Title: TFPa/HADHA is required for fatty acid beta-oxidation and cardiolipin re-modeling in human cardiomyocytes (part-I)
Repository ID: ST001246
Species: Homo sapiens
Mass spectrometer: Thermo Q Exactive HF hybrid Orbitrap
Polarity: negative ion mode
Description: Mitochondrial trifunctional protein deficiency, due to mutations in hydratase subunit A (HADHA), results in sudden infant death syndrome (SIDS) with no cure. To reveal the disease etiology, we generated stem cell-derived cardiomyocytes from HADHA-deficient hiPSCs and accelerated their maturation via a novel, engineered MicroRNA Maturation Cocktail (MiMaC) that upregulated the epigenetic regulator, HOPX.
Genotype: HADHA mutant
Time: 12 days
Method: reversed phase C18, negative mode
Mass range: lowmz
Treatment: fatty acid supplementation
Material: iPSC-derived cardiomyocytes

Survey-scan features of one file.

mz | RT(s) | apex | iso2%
136.891 | 547 | 1.8e5 | -
345.138 | 547 | 1.6e5 | -
263.950 | 548 | 1.4e5 | -
739.647 | 548 | 1.1e6 | -
212.130 | 548 | 7.5e5 | -
208.353 | 548 | 1.5e5 | -
726.504 | 549 | 8.2e5 | -
725.632 | 549 | 7.1e5 | -
728.009 | 549 | 1.4e5 | -
741.654 | 550 | 1.3e5 | -
212.020 | 550 | 6.8e5 | -
215.897 | 551 | 1.5e5 | -
739.512 | 551 | 3.5e5 | -
481.331 | 552 | 1.9e5 | 23
211.227 | 552 | 1.8e5 | -
212.924 | 552 | 1.8e5 | -
473.282 | 552 | 1.6e5 | -
395.266 | 552 | 1.5e5 | -
115.919 | 552 | 1.1e6 | -
139.006 | 552 | 7.1e5 | -
116.927 | 552 | 6.9e5 | -
269.212 | 554 | 1.3e5 | -
112.984 | 554 | 9.1e5 | -
212.131 | 555 | 8.5e5 | -
212.052 | 555 | 1.5e5 | -
115.919 | 555 | 1.0e6 | -
212.128 | 555 | 6.1e5 | -
141.052 | 555 | 2.7e5 | -
820.644 | 555 | 2.5e5 | -
239.059 | 555 | 1.9e5 | -
891.680 | 555 | 1.8e5 | -
577.415 | 555 | 1.7e5 | -
150.001 | 555 | 1.7e5 | -
759.618 | 555 | 1.6e5 | -
313.079 | 555 | 1.4e5 | -
862.684 | 555 | 2.7e5 | -
861.679 | 555 | 2.1e5 | -
405.304 | 555 | 2.0e5 | -
619.462 | 555 | 1.9e5 | -
165.040 | 555 | 1.4e5 | -
141.000 | 556 | 4.9e5 | -
151.039 | 556 | 1.4e5 | -
821.643 | 556 | 1.4e5 | -
806.627 | 557 | 1.3e5 | -
212.134 | 557 | 4.9e5 | -
122.035 | 559 | 2.0e5 | -
394.288 | 559 | 1.4e5 | -
112.984 | 559 | 1.0e6 | -
212.090 | 559 | 3.8e5 | -
148.051 | 559 | 1.6e5 | -
212.924 | 559 | 1.4e5 | -
101.932 | 560 | 6.2e5 | -
508.350 | 560 | 1.7e5 | -
159.975 | 561 | 7.1e5 | -
212.927 | 561 | 2.1e5 | -
116.927 | 561 | 7.4e5 | -
369.241 | 562 | 7.6e5 | -
368.247 | 562 | 4.9e5 | -
481.331 | 562 | 2.6e5 | -
208.354 | 562 | 1.4e5 | -
116.920 | 563 | 1.7e5 | -
891.680 | 563 | 1.3e5 | -
160.973 | 563 | 2.3e5 | -
358.995 | 563 | 2.0e5 | -
701.496 | 563 | 2.0e5 | -
370.244 | 563 | 1.8e5 | -
795.596 | 563 | 1.6e5 | 60
394.288 | 563 | 1.6e5 | -
141.052 | 564 | 2.3e5 | -
255.073 | 564 | 1.5e5 | -
212.047 | 565 | 1.4e5 | -
212.926 | 566 | 1.5e5 | -
715.005 | 566 | 1.3e5 | -
215.899 | 566 | 1.5e5 | -
208.351 | 567 | 1.5e5 | -
714.504 | 567 | 1.9e5 | -
241.108 | 568 | 1.3e5 | -
115.919 | 568 | 1.2e6 | -
395.266 | 568 | 1.7e5 | -
226.090 | 568 | 1.7e5 | -
727.511 | 568 | 1.6e5 | -
220.020 | 569 | 2.4e5 | -
116.927 | 569 | 7.2e5 | -
112.984 | 572 | 1.1e6 | -
212.019 | 572 | 7.3e5 | -
129.975 | 572 | 2.3e5 | -
212.926 | 573 | 2.0e5 | -
211.227 | 573 | 1.9e5 | -
119.024 | 573 | 2.3e5 | -
239.059 | 573 | 1.5e5 | -
158.938 | 573 | 1.7e5 | -
892.683 | 573 | 1.3e5 | -
212.134 | 574 | 5.8e5 | -
212.086 | 575 | 9.0e5 | -
115.920 | 576 | 1.1e6 | -
212.093 | 577 | 2.5e5 | -
114.935 | 577 | 2.0e5 | -
192.958 | 577 | 1.4e5 | -
116.024 | 578 | 2.0e5 | -
159.978 | 578 | 2.3e5 | -
